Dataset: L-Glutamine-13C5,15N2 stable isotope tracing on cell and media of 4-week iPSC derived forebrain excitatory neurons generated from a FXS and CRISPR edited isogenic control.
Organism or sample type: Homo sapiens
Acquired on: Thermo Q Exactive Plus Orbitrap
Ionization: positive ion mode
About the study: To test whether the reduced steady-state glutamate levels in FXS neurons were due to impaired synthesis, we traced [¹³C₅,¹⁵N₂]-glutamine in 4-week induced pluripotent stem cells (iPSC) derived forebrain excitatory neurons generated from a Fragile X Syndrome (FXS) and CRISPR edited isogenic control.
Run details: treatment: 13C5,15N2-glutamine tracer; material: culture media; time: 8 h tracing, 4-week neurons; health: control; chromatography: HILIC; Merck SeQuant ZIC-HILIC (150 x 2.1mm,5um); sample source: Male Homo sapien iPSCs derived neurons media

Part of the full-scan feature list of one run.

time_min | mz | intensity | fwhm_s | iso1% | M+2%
1.71 | 236.073 | 3.3e4 | 39 | - | -
1.71 | 173.137 | 2.9e4 | 20 | - | -
1.71 | 172.146 | 2.8e4 | 7 | - | -
1.71 | 93.041 | 2.6e4 | 10 | - | -
1.71 | 103.132 | 2.5e4 | 20 | - | -
1.71 | 314.269 | 2.4e4 | 13 | - | -
1.71 | 310.202 | 2.4e4 | 14 | - | -
1.74 | 173.082 | 4.8e4 | 20 | - | -
1.74 | 115.123 | 4.7e4 | 80 | - | -
1.74 | 242.284 | 3.0e4 | 17 | - | -
1.76 | 154.990 | 3.7e4 | 25 | - | -
1.76 | 222.149 | 3.3e4 | 13 | - | -
1.76 | 71.069 | 2.7e4 | 12 | - | -
1.78 | 211.181 | 1.8e5 | 55 | - | -
1.81 | 208.170 | 3.9e4 | 15 | - | -
1.81 | 105.034 | 3.7e4 | 15 | - | -
1.83 | 250.051 | 3.5e5 | 7 | - | -
1.83 | 260.072 | 2.6e5 | 4 | - | -
1.83 | 267.174 | 1.5e5 | 9 | - | -
1.86 | 339.289 | 2.5e5 | 9 | 25 | -
1.86 | 361.274 | 2.1e5 | 7 | - | -
1.86 | 194.085 | 1.9e5 | 11 | - | -
1.88 | 577.520 | 2.4e5 | 9 | 38 | -
1.88 | 504.324 | 2.0e5 | 9 | - | -
1.88 | 836.544 | 1.8e5 | 6 | - | -
1.88 | 862.559 | 1.7e5 | 7 | 58 | -
1.88 | 363.289 | 1.5e5 | 7 | - | -
1.88 | 337.274 | 1.3e5 | 9 | - | -
1.88 | 212.091 | 1.0e5 | 12 | - | -
1.90 | 629.551 | 8.0e5 | 9 | 48 | -
1.90 | 904.591 | 6.4e5 | 9 | 57 | -
1.90 | 790.562 | 5.9e5 | 9 | 47 | 43
1.90 | 838.560 | 5.6e5 | 9 | 52 | -
1.90 | 842.589 | 5.1e5 | 9 | 51 | -
1.90 | 788.545 | 4.9e5 | 9 | 42 | -
1.90 | 762.530 | 4.6e5 | 9 | 45 | 41
1.90 | 906.605 | 4.5e5 | 9 | 53 | -
1.90 | 625.519 | 3.0e5 | 10 | 46 | -
1.90 | 601.520 | 2.3e5 | 9 | - | -
1.90 | 902.575 | 2.3e5 | 7 | - | -
1.90 | 887.564 | 2.1e5 | 7 | 81 | -
1.90 | 219.174 | 2.0e5 | 7 | - | -
1.90 | 801.552 | 1.9e5 | 6 | - | -
1.90 | 889.578 | 1.8e5 | 9 | 90 | -
1.90 | 810.529 | 1.7e5 | 7 | - | -
1.90 | 878.574 | 1.5e5 | 7 | - | -
1.90 | 603.535 | 1.5e5 | 9 | - | -
1.90 | 786.529 | 1.4e5 | 7 | - | -
1.90 | 864.573 | 1.1e5 | 6 | - | -
1.93 | 708.512 | 6.5e5 | 13 | 57 | -
1.93 | 794.568 | 5.5e5 | 19 | 51 | -
1.93 | 740.523 | 4.8e5 | 10 | - | -
1.93 | 779.232 | 4.6e5 | 11 | 53 | -
1.93 | 686.180 | 3.6e5 | 7 | - | -
1.93 | 538.520 | 3.3e5 | 7 | - | -
1.93 | 81.505 | 2.9e5 | 7 | - | -
1.93 | 779.577 | 2.9e5 | 10 | - | -
1.93 | 687.181 | 2.8e5 | 9 | - | -
1.93 | 81.618 | 2.6e5 | 17 | - | -
1.93 | 549.452 | 2.0e5 | 6 | - | -
1.93 | 545.457 | 1.9e5 | 7 | - | -
1.93 | 599.504 | 1.9e5 | 7 | - | -
1.93 | 520.509 | 1.9e5 | 13 | - | -
1.93 | 73.717 | 1.8e5 | 7 | - | -
1.93 | 748.528 | 1.6e5 | 6 | - | -
1.93 | 818.568 | 1.5e5 | 6 | - | -
1.93 | 493.389 | 1.4e5 | 7 | - | -
1.93 | 998.289 | 1.3e5 | 6 | - | -
1.93 | 85.394 | 1.2e5 | 6 | - | -
1.95 | 430.380 | 9.0e5 | 11 | 37 | -
1.95 | 924.270 | 9.0e5 | 13 | 92 | 79
1.95 | 796.585 | 7.2e5 | 31 | 61 | -
1.95 | 223.064 | 6.8e5 | 11 | - | -
1.95 | 726.543 | 6.8e5 | 19 | 45 | -
1.95 | 429.373 | 5.6e5 | 11 | - | -
1.95 | 742.537 | 4.6e5 | 26 | 43 | -
1.95 | 355.070 | 4.5e5 | 14 | - | -
1.95 | 760.513 | 2.6e5 | 11 | 36 | -
1.95 | 566.552 | 2.5e5 | 6 | - | -
1.95 | 760.199 | 2.5e5 | 9 | - | -
1.95 | 761.199 | 2.4e5 | 9 | 64 | -
1.95 | 248.059 | 2.4e5 | 9 | - | -
1.95 | 688.180 | 2.3e5 | 9 | - | -
1.95 | 114.074 | 1.9e5 | 10 | - | -
1.95 | 308.026 | 1.8e5 | 6 | - | -
1.95 | 690.508 | 1.7e5 | 9 | - | -
1.95 | 531.441 | 1.5e5 | 7 | - | -
1.95 | 613.162 | 1.5e5 | 7 | - | -
1.95 | 614.162 | 1.3e5 | 6 | - | -
1.98 | 806.570 | 9.0e5 | 14 | 61 | -
1.98 | 718.538 | 8.4e5 | 27 | 48 | -
1.98 | 836.616 | 7.9e5 | 16 | 60 | -
1.98 | 834.601 | 6.3e5 | 17 | - | -
1.98 | 445.120 | 6.3e5 | 11 | 38 | 23
1.98 | 716.523 | 5.6e5 | 21 | 50 | -
1.98 | 338.342 | 5.3e5 | 13 | - | -
1.98 | 81.170 | 5.3e5 | 6 | - | -
1.98 | 702.543 | 3.9e5 | 31 | - | -
1.98 | 297.083 | 3.9e5 | 11 | - | -
1.98 | 716.559 | 3.7e5 | 21 | 39 | -
1.98 | 463.131 | 3.7e5 | 9 | - | -
1.98 | 728.558 | 3.6e5 | 31 | - | -
1.98 | 466.176 | 3.5e5 | 7 | - | -
1.98 | 781.593 | 3.3e5 | 31 | - | -
1.98 | 765.602 | 3.2e5 | 27 | - | -
1.98 | 322.078 | 3.1e5 | 11 | - | -
1.98 | 86.952 | 3.0e5 | 19 | - | -
1.98 | 832.584 | 2.9e5 | 13 | - | -
1.98 | 87.176 | 2.8e5 | 16 | - | -
1.98 | 519.139 | 2.5e5 | 13 | - | -
1.98 | 90.066 | 2.4e5 | 11 | - | -
1.98 | 794.605 | 2.4e5 | 13 | - | -
1.98 | 766.574 | 2.2e5 | 20 | - | -
1.98 | 835.221 | 2.0e5 | 9 | 59 | -
1.98 | 834.218 | 1.8e5 | 16 | - | -
1.98 | 84.732 | 1.7e5 | 16 | - | -
1.98 | 87.511 | 1.7e5 | 9 | - | -
1.98 | 89.842 | 1.7e5 | 9 | - | -
1.98 | 714.507 | 1.6e5 | 10 | - | -
1.98 | 429.089 | 1.6e5 | 6 | - | -
1.98 | 860.616 | 1.5e5 | 6 | - | -
1.98 | 776.559 | 1.5e5 | 9 | - | -
1.98 | 87.063 | 1.4e5 | 6 | - | -
2.00 | 84.285 | 8.5e5 | 14 | - | -
2.00 | 84.621 | 7.1e5 | 20 | - | -
2.00 | 81.506 | 6.3e5 | 17 | - | -
2.00 | 744.590 | 5.6e5 | 17 | 46 | -
2.00 | 81.618 | 5.5e5 | 26 | - | -
2.00 | 718.574 | 5.5e5 | 24 | - | -
2.00 | 444.332 | 5.1e5 | 11 | - | -
2.00 | 293.191 | 4.7e5 | 9 | - | -
2.00 | 720.552 | 3.8e5 | 26 | - | -
2.00 | 84.397 | 3.7e5 | 21 | - | -
2.00 | 87.400 | 3.4e5 | 23 | - | -
2.00 | 78.504 | 3.3e5 | 21 | - | -
2.00 | 295.227 | 2.9e5 | 13 | - | -
2.00 | 84.061 | 2.3e5 | 16 | - | -
2.00 | 743.578 | 2.2e5 | 7 | - | -
2.00 | 726.506 | 2.1e5 | 9 | - | -
2.00 | 81.282 | 2.1e5 | 9 | - | -
2.00 | 804.554 | 1.5e5 | 6 | - | -
2.00 | 281.051 | 1.4e5 | 7 | - | -
2.02 | 400.306 | 9.0e5 | 10 | - | -
2.02 | 838.631 | 7.0e5 | 21 | 60 | -
2.02 | 415.211 | 6.8e5 | 11 | - | -
2.02 | 702.507 | 6.8e5 | 16 | 38 | -
2.02 | 295.190 | 4.9e5 | 13 | - | -
2.02 | 772.582 | 3.5e5 | 29 | 51 | -
2.02 | 81.393 | 3.4e5 | 14 | - | -
2.02 | 449.349 | 3.3e5 | 10 | - | -
2.02 | 341.175 | 3.0e5 | 10 | - | -
2.02 | 400.269 | 2.9e5 | 6 | - | -
2.02 | 386.196 | 2.9e5 | 10 | - | -
2.02 | 768.590 | 2.9e5 | 21 | - | -
2.02 | 357.170 | 2.5e5 | 7 | - | -
2.02 | 350.142 | 2.4e5 | 7 | - | -
2.02 | 739.584 | 1.9e5 | 24 | - | -
2.05 | 421.317 | 8.7e5 | 13 | - | -
2.05 | 746.606 | 8.5e5 | 27 | 44 | -
2.05 | 400.233 | 8.1e5 | 10 | - | -
2.05 | 678.507 | 6.5e5 | 17 | 44 | -
2.05 | 246.152 | 6.0e5 | 9 | - | -
2.05 | 237.112 | 5.8e5 | 11 | - | -
2.05 | 330.228 | 5.2e5 | 16 | - | -
2.05 | 269.175 | 4.8e5 | 20 | - | -
2.05 | 358.222 | 4.8e5 | 10 | - | -
2.05 | 346.222 | 4.1e5 | 14 | - | -
2.05 | 382.168 | 3.8e5 | 13 | - | -
2.05 | 386.254 | 3.0e5 | 9 | - | -
2.05 | 835.604 | 2.9e5 | 11 | - | -
2.05 | 774.600 | 2.8e5 | 27 | - | -
2.05 | 297.243 | 2.7e5 | 10 | - | -
2.05 | 378.212 | 2.5e5 | 13 | - | -
2.05 | 833.587 | 2.0e5 | 9 | - | -
2.05 | 446.275 | 2.0e5 | 13 | - | -
2.07 | 430.203 | 8.4e5 | 9 | 27 | -
2.07 | 281.102 | 7.9e5 | 13 | - | -
2.07 | 508.181 | 6.0e5 | 11 | - | -
2.07 | 367.132 | 4.5e5 | 11 | - | -
2.07 | 132.081 | 4.2e5 | 19 | - | -
2.07 | 311.185 | 4.1e5 | 10 | - | -
2.07 | 153.091 | 3.9e5 | 29 | - | -
2.07 | 253.180 | 3.8e5 | 14 | - | -
2.07 | 360.238 | 3.7e5 | 10 | - | -
2.07 | 334.186 | 3.4e5 | 17 | - | -
2.07 | 445.233 | 3.0e5 | 10 | - | -
2.07 | 325.201 | 3.0e5 | 11 | - | -
2.07 | 269.211 | 2.9e5 | 10 | - | -
2.07 | 460.270 | 2.8e5 | 14 | - | -
2.07 | 93.070 | 2.7e5 | 17 | - | -
2.07 | 149.133 | 2.7e5 | 23 | - | -
2.07 | 285.170 | 2.4e5 | 23 | - | -
2.07 | 796.621 | 2.4e5 | 14 | - | -
2.07 | 251.201 | 1.5e5 | 9 | - | -
2.09 | 413.176 | 7.5e5 | 10 | - | -
2.09 | 272.186 | 7.2e5 | 16 | - | -
2.09 | 137.096 | 6.9e5 | 24 | - | -
2.09 | 265.107 | 6.9e5 | 14 | - | -
2.09 | 338.142 | 6.8e5 | 10 | - | -
2.09 | 99.045 | 5.7e5 | 24 | - | -
2.09 | 209.154 | 5.6e5 | 16 | - | -
2.09 | 249.112 | 5.6e5 | 27 | - | -
2.09 | 385.165 | 5.5e5 | 14 | - | -
2.09 | 309.149 | 5.0e5 | 11 | - | -
2.09 | 163.075 | 4.6e5 | 24 | - | -
2.09 | 147.065 | 4.5e5 | 16 | - | -
2.09 | 300.217 | 4.3e5 | 14 | - | -
2.09 | 318.191 | 4.0e5 | 24 | - | -
2.09 | 309.206 | 4.0e5 | 10 | - | -
2.09 | 167.107 | 3.9e5 | 27 | - | -
2.09 | 474.249 | 3.6e5 | 11 | - | -
2.09 | 239.164 | 3.5e5 | 14 | - | -
2.09 | 344.243 | 3.3e5 | 7 | - | -
2.09 | 213.149 | 3.2e5 | 19 | - | -
2.09 | 425.157 | 3.1e5 | 10 | - | -
2.09 | 135.081 | 2.9e5 | 9 | - | -
2.09 | 376.234 | 2.6e5 | 13 | - | -
2.09 | 237.185 | 2.5e5 | 20 | - | -
2.09 | 265.144 | 2.5e5 | 6 | - | -
2.09 | 83.050 | 2.5e5 | 27 | - | -
2.09 | 392.228 | 2.4e5 | 9 | - | -
2.09 | 162.092 | 2.4e5 | 11 | - | -
2.09 | 258.170 | 2.3e5 | 23 | - | -
2.09 | 111.044 | 2.3e5 | 26 | - | -
2.09 | 362.217 | 2.2e5 | 11 | - | -
2.09 | 265.180 | 2.1e5 | 7 | - | -
2.09 | 297.170 | 2.1e5 | 7 | - | -
2.09 | 189.091 | 2.0e5 | 11 | - | -
2.09 | 175.076 | 1.9e5 | 9 | - | -
2.09 | 195.102 | 1.9e5 | 26 | - | -
2.12 | 165.091 | 8.9e5 | 26 | - | -
2.12 | 320.207 | 8.3e5 | 16 | - | -
2.12 | 344.186 | 8.2e5 | 10 | - | -
2.12 | 123.117 | 7.9e5 | 17 | - | -
2.12 | 111.081 | 7.9e5 | 27 | - | -
2.12 | 274.165 | 7.8e5 | 10 | - | -
2.12 | 211.133 | 7.1e5 | 24 | - | -
2.12 | 419.170 | 5.7e5 | 11 | - | -
2.12 | 237.133 | 5.4e5 | 13 | - | -
2.12 | 729.590 | 5.3e5 | 17 | - | -
2.12 | 223.169 | 5.2e5 | 13 | - | -
2.12 | 125.096 | 5.1e5 | 24 | - | -
2.12 | 251.164 | 5.0e5 | 17 | - | -
2.12 | 332.207 | 4.9e5 | 11 | - | -
2.12 | 237.149 | 4.3e5 | 17 | - | -
2.12 | 193.123 | 3.9e5 | 23 | - | -
2.12 | 675.544 | 3.8e5 | 19 | - | -
2.12 | 748.582 | 3.8e5 | 20 | - | -
2.12 | 372.217 | 3.6e5 | 14 | - | -
2.12 | 324.163 | 3.5e5 | 16 | - | -
2.12 | 71.051 | 3.4e5 | 9 | - | -
2.12 | 151.112 | 3.3e5 | 26 | - | -
2.12 | 209.060 | 3.2e5 | 11 | - | -
2.12 | 700.528 | 3.0e5 | 19 | - | -
2.12 | 742.574 | 2.9e5 | 21 | - | -
2.12 | 129.055 | 2.8e5 | 11 | - | -
2.12 | 815.632 | 2.7e5 | 16 | - | -
2.12 | 380.228 | 2.7e5 | 20 | - | -
2.12 | 404.264 | 2.7e5 | 11 | - | -
2.12 | 185.117 | 2.6e5 | 20 | - | -
2.12 | 169.122 | 2.6e5 | 26 | - | -
2.12 | 105.067 | 2.5e5 | 9 | - | -
2.12 | 485.359 | 2.4e5 | 7 | - | -
2.12 | 165.128 | 2.4e5 | 23 | - | -
2.12 | 309.227 | 2.3e5 | 11 | - | -
2.12 | 288.181 | 2.3e5 | 23 | - | -
2.12 | 81.070 | 2.3e5 | 29 | - | -
2.12 | 161.133 | 2.2e5 | 14 | - | -
2.12 | 81.730 | 2.2e5 | 26 | - | -
2.12 | 766.605 | 2.0e5 | 16 | - | -
2.12 | 95.050 | 1.9e5 | 11 | - | -
2.14 | 732.608 | 8.3e5 | 29 | - | -
2.14 | 686.203 | 7.8e5 | 24 | - | -
2.14 | 99.081 | 5.1e5 | 26 | - | -
2.14 | 107.086 | 4.3e5 | 21 | - | -
2.14 | 235.133 | 3.4e5 | 19 | - | -
2.14 | 127.076 | 3.4e5 | 23 | - | -
2.14 | 701.559 | 3.3e5 | 17 | - | -
2.14 | 253.143 | 3.2e5 | 26 | - | -
2.14 | 125.000 | 3.1e5 | 23 | - | -
2.14 | 188.128 | 3.0e5 | 21 | - | -
2.14 | 334.223 | 2.8e5 | 21 | - | -
2.14 | 719.577 | 2.6e5 | 29 | - | -
2.14 | 210.170 | 2.5e5 | 24 | - | -
2.14 | 721.557 | 2.3e5 | 16 | - | -
2.14 | 304.212 | 2.1e5 | 13 | - | -
2.14 | 276.181 | 2.0e5 | 20 | - | -
2.14 | 175.112 | 1.9e5 | 20 | - | -
2.14 | 444.317 | 1.8e5 | 6 | - | -
2.17 | 420.202 | 8.8e5 | 14 | 28 | -
2.17 | 331.205 | 6.4e5 | 10 | - | -
2.17 | 119.086 | 5.3e5 | 29 | - | -
2.17 | 197.117 | 3.8e5 | 24 | - | -
2.17 | 193.144 | 3.6e5 | 20 | - | -
2.19 | 100.076 | 5.2e5 | 78 | - | -
2.19 | 241.165 | 5.1e5 | 11 | - | -
2.19 | 284.186 | 4.9e5 | 13 | - | -
2.19 | 386.275 | 4.7e5 | 11 | - | -
2.19 | 267.159 | 4.4e5 | 21 | - | -
2.19 | 832.241 | 3.9e5 | 86 | - | -
2.19 | 782.604 | 2.6e5 | 37 | - | -
2.19 | 129.091 | 2.4e5 | 16 | - | -
2.19 | 183.138 | 2.3e5 | 24 | - | -
2.19 | 676.547 | 2.2e5 | 9 | - | -
2.19 | 85.065 | 2.2e5 | 24 | - | -
2.21 | 758.222 | 8.2e5 | 26 | - | -
2.21 | 191.128 | 7.6e5 | 13 | - | -
2.21 | 169.086 | 7.3e5 | 20 | - | -
2.21 | 759.223 | 6.7e5 | 26 | - | -
2.21 | 790.622 | 6.2e5 | 27 | - | -
2.21 | 204.105 | 5.8e5 | 10 | - | -
2.21 | 181.122 | 5.7e5 | 26 | - | -
2.21 | 780.589 | 5.6e5 | 34 | - | -
2.21 | 205.155 | 5.6e5 | 13 | - | -
2.21 | 760.222 | 5.3e5 | 23 | 40 | -
2.21 | 416.285 | 5.0e5 | 10 | - | -
2.21 | 430.301 | 4.8e5 | 11 | - | -
2.21 | 310.147 | 4.7e5 | 16 | - | -
2.21 | 139.075 | 4.7e5 | 26 | - | -
2.21 | 251.128 | 4.0e5 | 23 | - | -
2.21 | 798.598 | 3.9e5 | 30 | - | -
2.21 | 720.589 | 3.7e5 | 29 | - | -
2.21 | 209.117 | 3.4e5 | 20 | - | -
2.21 | 352.133 | 3.4e5 | 7 | - | -
2.21 | 239.128 | 3.3e5 | 19 | - | -
2.21 | 223.133 | 3.1e5 | 20 | - | -
2.21 | 306.191 | 3.1e5 | 21 | - | -
2.21 | 460.312 | 2.9e5 | 6 | - | -
2.21 | 290.160 | 2.8e5 | 16 | - | -
2.21 | 147.117 | 2.8e5 | 20 | - | -
2.21 | 279.093 | 2.8e5 | 16 | - | -
2.21 | 730.592 | 2.6e5 | 19 | - | -
2.21 | 133.101 | 2.6e5 | 26 | - | -
2.21 | 229.144 | 2.5e5 | 20 | - | -
2.21 | 221.117 | 2.4e5 | 23 | - | -
2.21 | 193.159 | 2.3e5 | 16 | - | -
2.21 | 282.116 | 2.1e5 | 16 | - | -
2.21 | 770.605 | 2.0e5 | 19 | - | -
2.24 | 115.076 | 8.3e5 | 24 | - | -
2.24 | 340.158 | 7.8e5 | 16 | - | -
2.24 | 372.259 | 6.8e5 | 9 | - | -
2.24 | 522.356 | 6.7e5 | 9 | - | -
2.24 | 336.202 | 6.2e5 | 14 | - | -
2.24 | 139.112 | 5.2e5 | 27 | - | -
2.24 | 155.107 | 4.8e5 | 30 | - | -
2.24 | 161.129 | 4.6e5 | 20 | - | -
2.24 | 294.152 | 4.0e5 | 20 | - | -
2.24 | 364.233 | 4.0e5 | 20 | - | -
2.24 | 109.065 | 3.7e5 | 26 | - | -
2.24 | 524.372 | 3.7e5 | 11 | - | -
2.24 | 171.102 | 3.2e5 | 26 | - | -
2.24 | 135.117 | 3.0e5 | 27 | - | -
2.24 | 338.217 | 2.8e5 | 9 | - | -
2.24 | 366.249 | 2.7e5 | 19 | - | -
2.24 | 179.143 | 2.4e5 | 19 | - | -
2.24 | 348.238 | 2.3e5 | 23 | - | -
2.24 | 215.128 | 2.1e5 | 20 | - | -
2.24 | 271.154 | 2.1e5 | 24 | - | -
2.24 | 191.143 | 2.1e5 | 9 | - | -
2.24 | 373.062 | 1.9e5 | 11 | - | -
2.24 | 292.176 | 1.7e5 | 20 | - | -
2.24 | 278.160 | 1.7e5 | 10 | - | -
2.26 | 159.117 | 5.9e5 | 19 | - | -
2.26 | 141.091 | 5.7e5 | 24 | - | -
2.26 | 305.136 | 5.3e5 | 16 | - | -
2.26 | 101.060 | 5.2e5 | 24 | - | -
2.26 | 245.136 | 4.4e5 | 19 | - | -
2.26 | 687.203 | 3.6e5 | 29 | - | -
2.26 | 147.081 | 3.2e5 | 26 | - | -
2.26 | 324.202 | 3.1e5 | 13 | - | -
2.26 | 520.337 | 3.0e5 | 6 | - | -
2.26 | 261.110 | 2.5e5 | 9 | - | -
2.26 | 251.185 | 2.5e5 | 13 | - | -
2.26 | 350.218 | 2.2e5 | 16 | - | -
2.28 | 494.325 | 6.9e5 | 10 | - | -
2.28 | 352.233 | 5.4e5 | 17 | - | -
2.28 | 227.128 | 5.0e5 | 26 | - | -
2.28 | 309.127 | 4.7e5 | 9 | - | -
2.28 | 131.070 | 3.9e5 | 27 | - | -
2.28 | 311.206 | 3.5e5 | 7 | - | -
2.28 | 241.144 | 3.4e5 | 23 | - | -
2.28 | 360.202 | 3.1e5 | 9 | - | -
2.28 | 833.241 | 2.9e5 | 81 | - | -
2.28 | 402.270 | 2.8e5 | 9 | - | -
2.28 | 252.105 | 2.4e5 | 16 | - | -
2.28 | 336.238 | 2.2e5 | 9 | - | -
2.28 | 135.081 | 2.0e5 | 14 | - | -
2.28 | 410.275 | 1.8e5 | 9 | - | -
2.31 | 273.091 | 3.7e5 | 20 | - | -
2.31 | 198.185 | 3.5e5 | 7 | - | -
2.31 | 432.280 | 3.2e5 | 6 | - | -
2.31 | 468.308 | 3.0e5 | 7 | - | -
2.31 | 216.196 | 2.3e5 | 16 | - | -
2.31 | 230.248 | 2.3e5 | 10 | - | -
2.31 | 290.196 | 2.0e5 | 21 | - | -
2.31 | 80.050 | 1.9e5 | 167 | - | -
2.31 | 174.128 | 1.9e5 | 177 | - | -
2.33 | 254.196 | 8.6e5 | 14 | - | -
2.33 | 358.244 | 5.3e5 | 10 | - | -
2.33 | 462.212 | 3.8e5 | 13 | - | -
